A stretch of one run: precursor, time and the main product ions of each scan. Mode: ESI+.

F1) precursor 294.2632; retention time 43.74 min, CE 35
Abundant (> 40 %):
249.0320
Low abundance (≤ 10 %):
230.8413; 252.8947; 276.1115

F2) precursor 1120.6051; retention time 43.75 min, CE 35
Abundant (> 40 %):
732.2006; 989.7244; 992.4102; 1052.6023
Less abundant (10–40 %):
777.8073

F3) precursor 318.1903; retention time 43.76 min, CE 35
Abundant (> 40 %):
300.3109
Less abundant (10–40 %):
136.9855; 173.0354; 237.0487; 255.0336; 271.9414; 273.0691; 277.2580; 283.1835; 286.9640; 301.0824
Low abundance (≤ 10 %):
107.8787; 156.9860; 169.1501; 179.2058; 188.0919; 198.9454; 209.0594; 215.2345; 246.8879; 264.9236; 269.0322; 274.7925; 294.3138; 309.2966

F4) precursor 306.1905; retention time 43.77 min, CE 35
Abundant (> 40 %):
243.0168; 264.9070; 288.2007; 289.0884
Less abundant (10–40 %):
143.0249; 165.0522; 169.0245; 242.1388; 251.2150; 260.0645; 261.0731
Low abundance (≤ 10 %):
124.8936; 176.0513; 182.9322; 187.2213; 200.8185; 211.0087; 216.9724; 228.1486; 232.0443; 257.1557; 259.1536; 280.9650; 286.3234; 294.7321

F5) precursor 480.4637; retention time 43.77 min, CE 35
Abundant (> 40 %):
366.9911; 444.7202; 461.9687
Less abundant (10–40 %):
229.0473; 262.9609; 267.0475; 281.0538; 334.0939; 416.2621; 419.3869; 421.3214; 433.8717; 434.8484; 439.1474; 463.7685

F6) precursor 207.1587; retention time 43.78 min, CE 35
Abundant (> 40 %):
132.9910; 151.0282
Less abundant (10–40 %):
88.9512; 145.0676; 189.0204

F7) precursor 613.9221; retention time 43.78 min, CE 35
Abundant (> 40 %):
276.2546; 404.9619; 427.3694; 461.7817; 467.0546; 524.0068; 530.7969; 594.0747; 598.0599
Less abundant (10–40 %):
281.2176; 357.2399; 541.7874

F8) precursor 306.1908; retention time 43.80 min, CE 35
Abundant (> 40 %):
243.1209; 288.0831; 289.1021
Less abundant (10–40 %):
97.0191; 114.9970; 124.9325; 143.0223; 152.9222; 205.0591; 208.2376; 229.0166; 232.0549; 259.9205; 261.0167; 262.1837; 264.8320
Low abundance (≤ 10 %):
94.9227; 108.8831; 112.9083; 135.0915; 145.0554; 149.0798; 165.1429; 169.1080; 180.1447; 252.2160; 253.0901; 275.2026

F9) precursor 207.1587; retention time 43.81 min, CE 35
Abundant (> 40 %):
133.0042; 151.0077
Less abundant (10–40 %):
88.9772; 145.0110
Low abundance (≤ 10 %):
189.1156

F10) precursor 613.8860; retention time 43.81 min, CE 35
Abundant (> 40 %):
269.0125; 442.1188; 517.7901; 537.1125; 571.1232; 576.3380; 588.6356; 597.2438
Less abundant (10–40 %):
423.9329; 553.3799; 595.0460

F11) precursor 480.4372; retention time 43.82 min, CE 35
Abundant (> 40 %):
393.1159; 400.0692; 422.1721; 433.7539; 463.0291; 473.5476
Less abundant (10–40 %):
181.9027; 232.1295; 247.3009; 255.1758; 286.0700; 323.9826; 359.2681; 386.7601; 416.4377; 419.0544

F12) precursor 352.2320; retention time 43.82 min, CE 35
Abundant (> 40 %):
288.9630; 334.2044
Less abundant (10–40 %):
114.8955; 121.1037; 123.0025; 130.9300; 139.0245; 229.9257; 282.2395; 292.3051; 310.7000; 335.0384
Low abundance (≤ 10 %):
153.0721; 159.0670; 181.0582; 186.1537; 188.0161; 188.9145; 219.9990; 254.2453; 265.2960; 274.1240; 293.2070; 306.0421; 307.1204; 311.3675; 316.2519

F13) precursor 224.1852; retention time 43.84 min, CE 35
Abundant (> 40 %):
182.9345; 207.0572
Less abundant (10–40 %):
208.0591

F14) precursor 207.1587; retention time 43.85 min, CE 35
Abundant (> 40 %):
133.0157; 150.9700
Less abundant (10–40 %):
88.9948; 145.0408
Low abundance (≤ 10 %):
189.1529

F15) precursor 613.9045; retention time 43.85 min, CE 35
Abundant (> 40 %):
357.2939; 595.9875
Less abundant (10–40 %):
491.2264; 521.2459; 555.6544; 567.2281; 568.3093; 570.8098; 581.1325

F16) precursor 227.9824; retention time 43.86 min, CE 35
Abundant (> 40 %):
186.9451
Low abundance (≤ 10 %):
170.0707; 209.0220; 210.1191

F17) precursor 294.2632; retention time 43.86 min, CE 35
Abundant (> 40 %):
249.0215
Low abundance (≤ 10 %):
276.0605; 277.0075

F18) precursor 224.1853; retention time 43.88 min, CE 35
Abundant (> 40 %):
182.9299; 207.1202
Low abundance (≤ 10 %):
206.2348; 208.1527

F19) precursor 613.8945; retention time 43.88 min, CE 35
Abundant (> 40 %):
591.0114
Less abundant (10–40 %):
266.9868; 355.2443; 378.8575; 384.9753; 474.2126; 575.8597; 596.1393

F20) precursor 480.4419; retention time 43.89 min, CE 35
Abundant (> 40 %):
195.0490; 210.9002; 239.2556; 313.9903; 399.2045; 403.3603; 406.0185; 418.8518; 430.9280
Less abundant (10–40 %):
232.2901; 269.0551; 291.0154; 392.7310; 399.9192; 409.1796; 416.4687; 417.3957; 434.1534; 435.3546; 445.0896; 455.1457; 456.1548; 462.3501; 465.8065; 470.8403

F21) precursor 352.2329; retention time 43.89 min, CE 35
Abundant (> 40 %):
334.1025
Less abundant (10–40 %):
131.0754; 288.8247; 311.2052; 335.1209
Low abundance (≤ 10 %):
124.9743; 137.0696; 138.9300; 156.9358; 195.1330; 221.9305; 264.0575; 274.1126; 305.9942; 317.2962; 328.6764

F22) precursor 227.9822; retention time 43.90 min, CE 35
Abundant (> 40 %):
186.9665
Less abundant (10–40 %):
209.0683; 210.0696
Low abundance (≤ 10 %):
170.1925; 191.0984

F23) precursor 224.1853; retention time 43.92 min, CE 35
Abundant (> 40 %):
182.9643; 207.0130
Low abundance (≤ 10 %):
200.7620; 208.0866

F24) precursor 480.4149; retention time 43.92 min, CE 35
Abundant (> 40 %):
402.2871; 462.2416; 463.1780; 464.2628; 469.3049
Less abundant (10–40 %):
170.9782; 344.8293; 376.3199; 392.3818; 393.1751; 399.0332; 405.0558; 408.0690; 416.9757; 420.9068; 438.8412

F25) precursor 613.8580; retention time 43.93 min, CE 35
Abundant (> 40 %):
281.3463; 355.2729; 567.8810; 576.0888; 597.4714
Less abundant (10–40 %):
203.9107; 288.1774; 316.9548; 554.0597

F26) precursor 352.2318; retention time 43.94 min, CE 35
Abundant (> 40 %):
334.0827
Less abundant (10–40 %):
110.9636; 130.9202; 139.0843; 172.1337; 271.2307; 289.0006; 310.8981; 330.1349; 335.0904
Low abundance (≤ 10 %):
100.9223; 124.9764; 155.8075; 159.1377; 168.8611; 226.7778; 241.2304; 256.0231; 278.2391; 286.9425; 298.2754; 307.3610; 308.0939; 310.1925; 311.7004; 323.8837; 343.8510

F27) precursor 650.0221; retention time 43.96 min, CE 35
Abundant (> 40 %):
475.7678; 622.5382
Less abundant (10–40 %):
632.1993

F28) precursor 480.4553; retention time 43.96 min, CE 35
Abundant (> 40 %):
204.9347; 318.8194; 349.2494; 440.0070; 462.4252; 465.0200
Less abundant (10–40 %):
217.2285; 253.0826; 293.3173; 346.1179; 364.1725; 367.0353; 369.2510; 399.4658; 417.4365; 445.1285; 456.8305; 459.4771; 463.0476
Low abundance (≤ 10 %):
406.3610

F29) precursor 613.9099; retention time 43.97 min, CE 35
Abundant (> 40 %):
357.2307
Less abundant (10–40 %):
335.0296; 480.0439; 498.4847; 550.1061; 568.9024; 585.4914; 593.8792

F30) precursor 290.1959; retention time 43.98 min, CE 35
Abundant (> 40 %):
272.8644
Less abundant (10–40 %):
226.8688
Low abundance (≤ 10 %):
169.0408; 245.0985

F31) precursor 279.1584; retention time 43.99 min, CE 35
Abundant (> 40 %):
204.8367
Less abundant (10–40 %):
148.9623; 261.1994

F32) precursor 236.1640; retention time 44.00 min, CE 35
Abundant (> 40 %):
166.0274
Low abundance (≤ 10 %):
151.0296

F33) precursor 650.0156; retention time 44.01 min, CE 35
Abundant (> 40 %):
563.1010; 576.1193; 578.1835; 582.6229; 592.9549; 593.9675; 603.4692; 632.2059; 633.7264
Less abundant (10–40 %):
433.2552; 569.9383; 613.7558

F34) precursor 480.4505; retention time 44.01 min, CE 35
Abundant (> 40 %):
179.1302; 435.2632; 439.1129; 462.3208
Less abundant (10–40 %):
195.0586; 285.2554; 330.7507; 359.1342; 398.9683; 434.1466; 444.9718

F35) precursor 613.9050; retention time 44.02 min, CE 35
Abundant (> 40 %):
409.4364; 593.3544; 596.2592
Less abundant (10–40 %):
357.3615; 370.3306; 435.8202; 485.0599; 515.2640; 539.1218; 554.6955; 567.9414; 576.7592; 595.0768
Low abundance (≤ 10 %):
324.0680; 340.3793; 358.7217; 547.5819

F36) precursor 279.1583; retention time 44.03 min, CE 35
Abundant (> 40 %):
204.8672
Less abundant (10–40 %):
148.9213; 261.0823
Low abundance (≤ 10 %):
166.9171; 243.2278

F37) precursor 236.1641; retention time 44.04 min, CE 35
Abundant (> 40 %):
166.0821
Low abundance (≤ 10 %):
150.9950

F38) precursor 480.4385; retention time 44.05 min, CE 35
Abundant (> 40 %):
434.0751; 462.5020
Less abundant (10–40 %):
147.0323; 158.9965; 177.0888; 191.0853; 222.2805; 299.3000; 326.9775; 344.8369; 366.1400; 383.0487; 453.0180; 461.8872; 463.3112
Low abundance (≤ 10 %):
439.1243; 465.1341

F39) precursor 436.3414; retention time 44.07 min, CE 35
Abundant (> 40 %):
390.9582

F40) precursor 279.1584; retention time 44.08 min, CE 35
Abundant (> 40 %):
204.8842
Less abundant (10–40 %):
149.0141; 261.0157
Low abundance (≤ 10 %):
167.0278; 237.2137

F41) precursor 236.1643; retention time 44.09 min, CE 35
Abundant (> 40 %):
165.9812
Low abundance (≤ 10 %):
151.1285

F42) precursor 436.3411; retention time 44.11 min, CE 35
Abundant (> 40 %):
391.0429
Less abundant (10–40 %):
390.4269
Low abundance (≤ 10 %):
418.2555

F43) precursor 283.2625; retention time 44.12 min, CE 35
Abundant (> 40 %):
265.1985
Less abundant (10–40 %):
94.9839; 109.0594; 135.0804; 149.0252; 247.1544
Low abundance (≤ 10 %):
120.9746; 123.0429; 125.0971; 154.9566; 163.1426; 164.8996; 209.1182; 213.0620; 237.0751; 241.0871; 267.0424

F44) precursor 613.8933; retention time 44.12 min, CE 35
Abundant (> 40 %):
347.2685; 356.2780; 459.7109; 484.1229; 523.3749; 546.5441; 567.9416; 596.1676

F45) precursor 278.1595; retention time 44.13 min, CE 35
Abundant (> 40 %):
236.0171; 236.9279; 242.7814; 260.1086
Less abundant (10–40 %):
200.9587; 215.1700; 219.1819; 220.1529; 232.1448; 260.9729
Low abundance (≤ 10 %):
175.9743; 186.9979; 207.1970; 218.1653; 221.1248; 225.0087; 233.8885; 246.1482; 246.9431; 249.8033

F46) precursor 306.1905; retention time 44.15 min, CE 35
Abundant (> 40 %):
243.1505; 288.1893; 288.9992
Less abundant (10–40 %):
114.9973; 142.9630; 225.1674; 232.1320; 247.1163; 256.8754; 259.8917; 260.9427; 265.2264; 270.2177; 270.8922; 278.1042
Low abundance (≤ 10 %):
107.1020; 169.0843; 186.8688; 206.9510; 215.2421; 231.1978; 250.1712; 252.0618; 274.1128; 276.0685; 279.0583; 286.9303

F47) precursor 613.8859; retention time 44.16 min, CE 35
Abundant (> 40 %):
595.9307; 605.6959
Less abundant (10–40 %):
181.0622; 357.3757; 360.0850; 508.9714; 542.0953; 576.1161; 581.5737; 588.8762; 593.2960; 596.8929

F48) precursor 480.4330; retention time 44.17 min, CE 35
Abundant (> 40 %):
234.7872; 254.8395; 406.9806; 434.0884; 461.8672
Less abundant (10–40 %):
204.9899; 249.0694; 293.8065; 322.7567; 399.0580; 422.0964; 436.2722; 438.0334; 438.9121; 444.1955; 462.5312; 463.3306; 464.0188; 464.8285; 478.0001

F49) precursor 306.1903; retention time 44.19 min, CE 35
Abundant (> 40 %):
242.9005; 288.1492; 288.9271
Less abundant (10–40 %):
232.2063; 261.2410; 265.0580; 270.1360; 271.0300; 275.1127
Low abundance (≤ 10 %):
94.8739; 112.8975; 136.0221; 142.9005; 144.9799; 165.1493; 183.0517; 186.8879; 209.2458; 211.0478; 234.2942; 246.9970; 255.8133; 257.3105; 258.1969; 262.2784; 278.1700

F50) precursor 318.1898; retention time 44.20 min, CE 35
Abundant (> 40 %):
255.0347; 273.1303; 300.1971; 300.9942
Less abundant (10–40 %):
159.1653; 243.0677; 277.0471; 282.7145; 283.3159
Low abundance (≤ 10 %):
141.1083; 155.0010; 190.0352; 196.8056; 231.7646; 245.0377; 258.8546; 269.2290; 274.8610; 293.3473; 308.7602

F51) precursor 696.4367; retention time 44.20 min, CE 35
Abundant (> 40 %):
679.2755
Less abundant (10–40 %):
678.3149

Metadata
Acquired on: LTQ-FT (Thermo Fisher Scientific)
Sample: blank injection
Data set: LC-MS analysis of parsley
